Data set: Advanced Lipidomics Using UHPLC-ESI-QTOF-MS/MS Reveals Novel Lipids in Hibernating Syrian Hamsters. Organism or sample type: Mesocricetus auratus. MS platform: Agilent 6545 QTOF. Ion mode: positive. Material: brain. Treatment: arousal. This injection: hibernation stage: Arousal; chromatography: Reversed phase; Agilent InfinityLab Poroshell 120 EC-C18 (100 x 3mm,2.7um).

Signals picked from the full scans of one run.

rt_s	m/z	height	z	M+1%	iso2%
752	809.733	7.1e2	-	-	-
752	683.596	6.7e2	-	-	-
752	666.644	5.9e2	-	-	-
752	366.995	5.6e2	-	-	-
752	552.544	5.3e2	-	-	-
753	856.709	1.9e3	1	38	-
753	753.545	1.7e3	-	-	-
753	625.518	1.2e3	-	-	-
753	830.698	1.0e3	1	75	-
753	1473.974	1.0e3	-	-	-
753	325.227	9.9e2	-	-	-
753	393.297	7.0e2	-	-	-
753	165.138	6.4e2	-	-	-
753	162.112	6.3e2	-	-	-
753	337.179	5.7e2	-	-	-
753	354.996	5.5e2	-	-	-
754	169.170	1.5e3	-	-	-
754	1499.991	1.1e3	-	-	-
754	1451.991	9.5e2	1	94	-
754	920.863	8.6e2	-	-	-
754	392.989	6.2e2	-	-	-
755	1478.006	1.2e3	-	-	-
755	226.993	8.6e2	-	-	-
755	805.700	7.7e2	-	-	-
755	751.656	7.1e2	-	-	-
755	430.292	5.9e2	-	-	-
755	521.337	5.4e2	-	-	-
756	737.555	3.5e3	1	53	24
756	855.705	2.5e3	-	-	-
756	800.715	1.9e3	1	47	-
756	575.503	1.4e3	-	-	-
756	279.159	1.0e3	-	-	-
756	199.187	9.5e2	-	-	-
756	957.821	9.1e2	-	-	-
756	192.138	8.5e2	-	-	-
756	777.670	8.4e2	-	-	-
756	370.388	6.8e2	-	-	-
756	752.721	6.5e2	-	-	-
757	865.761	3.0e3	1	69	48
757	852.748	2.3e3	-	-	-
757	601.518	1.3e3	-	-	-
757	780.752	1.0e3	-	-	-
757	839.745	9.3e2	-	-	-
757	635.643	8.3e2	-	-	-
757	826.719	8.1e2	-	-	-
757	882.777	7.4e2	-	-	-
757	703.539	5.5e2	-	-	-
758	652.644	2.5e3	-	-	-
758	872.710	2.3e3	1	58	-
758	710.712	1.9e3	1	65	-
758	985.769	1.5e3	1	60	-
758	824.734	1.1e3	-	-	-
758	653.639	9.8e2	-	-	-
758	726.702	8.9e2	-	-	-
758	1454.004	7.7e2	-	-	-
758	117.147	6.2e2	-	-	-
758	103.955	6.1e2	-	-	-
758	765.707	5.8e2	-	-	-
759	1185.392	2.3e3	-	-	-
759	754.738	2.3e3	1	40	-
759	1183.393	1.7e3	1	100	-
759	696.687	1.7e3	-	-	-
759	718.666	1.2e3	-	-	-
759	1144.367	1.1e3	-	-	-
759	1142.366	9.1e2	-	-	-
759	1187.391	8.9e2	-	-	-
759	921.862	7.9e2	-	-	-
760	453.430	2.0e3	-	-	-
760	722.711	1.3e3	-	-	-
760	625.585	9.6e2	-	-	-
761	647.558	3.0e3	1	44	-
761	642.603	2.7e3	1	57	-
761	870.723	1.8e3	-	-	-
761	663.533	1.4e3	1	48	-
761	262.981	7.2e2	-	-	-
761	318.279	6.8e2	-	-	-
762	699.659	1.3e3	-	-	-
762	658.633	1.0e3	-	-	-
762	366.996	7.9e2	-	-	-
762	558.439	5.4e2	-	-	-
763	739.658	8.6e2	1	62	-
763	698.631	7.5e2	-	-	-
763	297.987	5.8e2	-	-	-
764	829.696	7.4e2	-	-	-
764	133.086	7.2e2	-	-	-
764	519.002	7.0e2	-	-	-
764	465.331	6.0e2	-	-	-
764	457.289	5.8e2	-	-	-
764	999.782	5.3e2	-	-	-
765	869.720	3.4e3	-	-	-
765	1013.796	2.5e3	1	62	-
765	273.184	7.5e2	-	-	-
765	828.694	7.4e2	-	-	-
765	188.965	6.7e2	-	-	-
765	791.689	6.7e2	-	-	-
765	371.229	6.3e2	-	-	-
765	521.336	5.6e2	-	-	-
765	680.478	5.6e2	-	-	-
766	795.628	3.9e3	-	-	-
766	817.610	2.6e3	1	73	-
766	880.779	2.4e3	1	59	-
766	1257.411	1.6e3	1	109	-
766	421.361	1.1e3	-	-	-
766	871.726	7.8e2	-	-	-
766	649.659	6.3e2	-	-	-
766	868.749	5.8e2	-	-	-
767	1217.384	9.5e2	1	93	-
767	684.614	8.7e2	-	-	-
767	477.311	7.8e2	-	-	-
767	1216.384	7.0e2	-	-	-
767	116.107	6.9e2	-	-	-
767	586.461	6.0e2	-	-	-
768	603.534	2.0e3	-	-	-
768	114.111	1.7e3	-	-	-
768	697.647	1.3e3	1	54	-
768	853.758	8.0e2	-	-	-
768	1480.021	6.4e2	-	-	-
768	817.701	5.9e2	-	-	-
768	374.326	5.6e2	-	-	-
769	950.771	2.8e3	-	-	-
769	894.795	1.3e3	1	68	-
769	607.603	1.2e3	-	-	-
769	601.517	1.1e3	-	-	-
769	768.753	1.1e3	-	-	-
769	1478.009	1.0e3	-	-	-
769	1456.022	9.3e2	1	89	-
769	676.985	6.7e2	-	-	-
769	168.149	6.3e2	-	-	-
769	656.621	5.5e2	-	-	-
770	879.776	3.6e3	-	-	-
770	753.672	3.6e3	1	55	-
770	712.644	2.2e3	1	48	-
770	736.726	1.2e3	-	-	-
770	789.620	8.1e2	-	-	-
770	639.614	6.9e2	-	-	-
770	717.601	6.8e2	-	-	-
770	162.113	5.8e2	-	-	-
771	652.411	7.0e2	-	-	-
771	436.384	5.3e2	-	-	-
772	951.756	4.6e3	1	74	-
772	861.676	1.7e3	1	66	-
772	843.711	1.2e3	-	-	-
772	493.420	8.2e2	-	-	-
772	738.661	7.9e2	-	-	-
772	824.746	6.6e2	-	-	-
772	496.983	5.8e2	-	-	-
773	893.792	1.9e3	-	-	-
773	779.689	1.4e3	1	68	-
773	655.633	1.3e3	-	-	-
773	227.001	9.1e2	-	-	-
773	708.696	8.6e2	-	-	-
773	393.298	7.2e2	-	-	-
774	1332.430	1.8e3	1	97	75
774	987.797	1.5e3	1	60	-
774	842.708	1.3e3	-	-	-
774	847.663	8.9e2	-	-	-
774	413.266	7.5e2	-	-	-
774	863.638	5.9e2	-	-	-
775	805.702	2.2e3	1	60	-
775	1331.430	1.3e3	-	-	-
775	726.663	9.2e2	-	-	-
775	239.022	8.9e2	-	-	-
775	764.677	8.7e2	-	-	-
775	909.750	8.1e2	-	-	-
775	769.632	7.1e2	-	-	-
775	466.369	7.0e2	-	-	-
775	949.891	6.0e2	-	-	-
775	297.986	5.9e2	-	-	-
775	525.016	5.9e2	-	-	-
775	882.977	5.5e2	-	-	-
775	454.375	5.4e2	-	-	-
776	385.178	1.3e3	-	-	-
776	623.012	8.3e2	-	-	-
776	154.141	8.1e2	-	-	-
776	221.117	7.6e2	-	-	-
776	181.170	7.1e2	-	-	-
776	138.091	5.7e2	-	-	-
777	831.717	1.8e3	1	58	-
777	852.769	7.8e2	-	-	-
777	217.104	7.2e2	-	-	-
777	608.606	6.8e2	-	-	-
777	895.798	6.7e2	-	-	-
777	101.060	6.5e2	-	-	-
777	808.784	5.9e2	-	-	-
777	1054.820	5.9e2	-	-	-
777	365.105	5.6e2	-	-	-
777	229.003	5.5e2	-	-	-
778	738.744	2.7e3	1	49	-
778	782.770	2.5e3	1	54	-
778	962.911	2.0e3	1	66	-
778	746.699	9.0e2	-	-	-
778	725.721	7.7e2	-	-	-
778	909.815	6.9e2	-	-	-
779	711.661	4.4e3	1	54	-
779	680.676	1.7e3	-	-	-
779	389.397	9.9e2	-	-	-
779	481.462	9.6e2	-	-	-
779	333.299	6.0e2	-	-	-
780	675.589	1.8e3	1	36	-
780	670.633	1.7e3	-	-	-
780	691.563	1.0e3	-	-	-
780	653.618	7.6e2	-	-	-
780	877.654	6.6e2	-	-	-
780	383.328	6.4e2	-	-	-
780	318.279	6.4e2	-	-	-
780	882.568	6.0e2	-	-	-
780	528.438	5.7e2	-	-	-
780	663.675	5.5e2	-	-	-
781	856.723	1.1e3	-	-	-
781	603.533	1.0e3	-	-	-
781	752.676	8.0e2	-	-	-
781	374.327	5.9e2	-	-	-
782	907.807	1.9e3	1	66	41
782	793.706	1.7e3	1	58	-
782	1041.829	1.3e3	1	58	-
782	621.620	6.1e2	-	-	-
783	1407.448	1.6e3	1	88	-
783	935.779	1.2e3	-	-	-
783	608.385	1.0e3	-	-	-
783	776.571	6.8e2	-	-	-
783	550.986	5.5e2	-	-	-
784	857.729	1.1e3	1	48	-
784	778.692	9.2e2	-	-	-
784	923.767	7.1e2	-	-	-
784	851.766	6.0e2	-	-	-
785	679.671	3.3e3	-	-	-
785	819.717	2.5e3	1	67	-
785	399.023	7.9e2	-	-	-
785	273.184	5.9e2	-	-	-
786	681.652	9.7e2	1	58	-
786	484.384	6.2e2	-	-	-
786	783.647	5.8e2	-	-	-
786	571.430	5.8e2	-	-	-
787	184.170	4.0e3	-	-	-
787	963.799	6.3e2	-	-	-
787	550.628	5.3e2	-	-	-
788	845.733	1.8e3	1	56	-
788	989.812	1.8e3	1	62	-
789	1498.408	4.4e3	-	-	-
789	752.759	1.4e3	1	57	-
789	695.667	6.7e2	-	-	-
789	765.577	5.6e2	-	-	-
790	740.676	2.7e3	1	52	-
790	796.786	9.5e2	-	-	-
790	703.537	6.4e2	-	-	-
790	103.955	5.6e2	-	-	-
790	166.122	5.5e2	-	-	-
790	371.227	5.3e2	-	-	-
791	725.676	1.1e3	-	-	-
791	745.630	1.1e3	1	67	-
791	764.759	1.0e3	-	-	-
791	761.601	9.0e2	-	-	-
791	921.824	7.4e2	-	-	-
791	521.336	6.8e2	-	-	-
791	522.953	5.3e2	-	-	-
792	788.615	7.7e2	-	-	-
792	1112.903	6.6e2	-	-	-
792	652.651	6.1e2	-	-	-
793	807.718	4.2e3	1	56	-
793	766.691	1.9e3	1	72	-
793	128.126	1.4e3	-	-	-
793	1086.889	7.3e2	-	-	-
793	454.374	7.1e2	-	-	-
793	268.300	6.0e2	-	-	-
793	116.107	5.9e2	-	-	-
793	297.986	5.6e2	-	-	-
793	787.621	5.2e2	-	-	-
794	693.686	3.9e3	-	-	-
794	870.740	1.9e3	-	-	-
794	871.744	1.7e3	1	37	-
794	875.695	1.2e3	1	55	-
794	891.668	1.1e3	1	70	-
794	771.647	7.9e2	-	-	-
794	635.634	7.6e2	-	-	-
794	469.316	6.9e2	-	-	-
794	355.033	5.8e2	-	-	-
795	877.844	1.9e3	1	58	-
795	819.791	6.9e2	-	-	-
795	354.996	6.8e2	-	-	-
795	151.123	6.3e2	-	-	-
795	138.091	5.6e2	-	-	-
796	792.707	2.7e3	-	-	-
796	813.635	8.8e2	-	-	-
796	345.232	7.2e2	-	-	-
796	283.012	6.6e2	-	-	-
796	621.520	5.9e2	-	-	-
796	465.331	5.5e2	-	-	-
797	901.646	3.6e3	1	69	-
797	797.662	1.3e3	1	47	-
797	935.840	1.1e3	-	-	-
797	172.096	7.1e2	-	-	-
797	351.194	6.0e2	-	-	-
797	333.299	5.7e2	-	-	-
798	329.018	5.9e2	-	-	-
798	705.015	5.7e2	-	-	-
799	1573.427	4.4e3	1	123	103
799	859.749	4.4e3	1	58	-
799	937.796	3.3e3	1	70	-
799	1572.424	2.6e3	-	-	-
799	818.723	1.4e3	-	-	-
799	267.017	1.0e3	-	-	-
799	896.771	9.8e2	1	82	-
799	905.684	7.6e2	-	-	-
799	823.679	7.4e2	-	-	-
799	279.159	6.8e2	-	-	-
799	889.710	6.8e2	-	-	-
799	652.655	6.7e2	-	-	-
799	192.138	6.6e2	-	-	-
799	409.003	5.7e2	-	-	-
799	177.014	5.4e2	-	-	-
799	525.014	5.4e2	-	-	-
799	443.012	5.3e2	-	-	-
800	337.179	7.9e2	-	-	-
800	358.367	5.5e2	-	-	-
800	240.153	5.5e2	-	-	-
800	585.445	5.3e2	-	-	-
800	901.725	5.2e2	-	-	-
801	766.775	2.3e3	1	54	-
801	754.691	2.3e3	1	64	-
801	694.690	1.8e3	-	-	-
801	810.802	1.6e3	1	77	-
801	695.670	1.3e3	-	-	-
801	749.641	1.2e3	-	-	-
801	1005.952	1.0e3	1	91	-
801	338.256	7.5e2	-	-	-
801	760.649	6.7e2	-	-	-
801	774.731	6.6e2	-	-	-
801	839.652	6.1e2	-	-	-
801	215.983	5.6e2	-	-	-
802	739.692	4.0e3	1	53	-
802	862.833	1.5e3	1	61	-
802	703.621	1.5e3	-	-	-
802	992.832	1.4e3	1	47	-
802	509.493	8.4e2	-	-	-
802	386.381	8.0e2	-	-	-
802	775.621	7.6e2	-	-	-
802	496.984	6.9e2	-	-	-
802	427.389	6.1e2	-	-	-
803	885.763	1.5e3	1	54	-
803	698.665	1.4e3	-	-	-
803	888.850	1.1e3	1	60	-
803	162.113	6.0e2	-	-	-
803	1032.836	5.9e2	-	-	-
804	904.890	2.2e3	1	53	-
804	780.707	1.9e3	-	-	-
804	785.662	8.7e2	-	-	-
804	880.802	8.3e2	1	70	-
804	846.839	6.9e2	-	-	-
804	225.134	6.4e2	-	-	-
804	949.853	5.8e2	-	-	-
804	415.273	5.7e2	-	-	-
804	484.384	5.3e2	-	-	-
805	821.734	4.7e3	1	60	-
805	300.988	8.3e2	-	-	-
805	136.112	7.2e2	-	-	-
805	801.637	7.1e2	-	-	-
805	381.340	6.4e2	-	-	-
806	707.701	1.9e3	-	-	-
806	965.812	9.5e2	1	58	-
806	465.029	8.3e2	-	-	-
806	904.727	6.8e2	-	-	-
806	436.384	6.8e2	-	-	-
806	103.955	6.3e2	-	-	-
806	148.097	6.0e2	-	-	-
807	991.828	2.3e3	-	-	-
807	806.723	2.2e3	-	-	-
807	399.022	8.6e2	-	-	-
807	936.841	7.6e2	-	-	-
807	444.309	5.7e2	-	-	-
808	811.679	1.3e3	1	59	-
808	827.652	9.5e2	1	53	-
808	297.987	6.5e2	-	-	-
809	873.765	3.0e3	1	61	-
809	741.654	2.2e3	1	48	-
809	226.990	1.2e3	-	-	-
809	700.627	7.9e2	-	-	-
809	558.437	6.3e2	-	-	-
809	371.228	5.6e2	-	-	-
809	457.288	5.4e2	-	-	-
809	157.975	5.2e2	-	-	-
810	1687.472	4.7e3	-	-	-
810	1647.446	2.4e3	1	138	-
810	1646.444	1.5e3	-	-	-
810	708.709	1.0e3	-	-	-
810	151.122	6.5e2	-	-	-
810	586.458	5.9e2	-	-	-
811	709.682	1.1e3	1	52	-
811	832.739	8.9e2	-	-	-
812	128.125	1.3e3	-	-	-
812	370.991	9.5e2	-	-	-
812	210.196	9.1e2	-	-	-
812	427.389	8.0e2	-	-	-
812	300.289	6.0e2	-	-	-
812	652.411	6.0e2	-	-	-
812	270.968	6.0e2	-	-	-
812	837.694	5.6e2	-	-	-
812	144.102	5.3e2	-	-	-
813	780.790	1.3e3	1	58	-
813	824.815	8.4e2	-	-	-
813	676.984	7.3e2	-	-	-
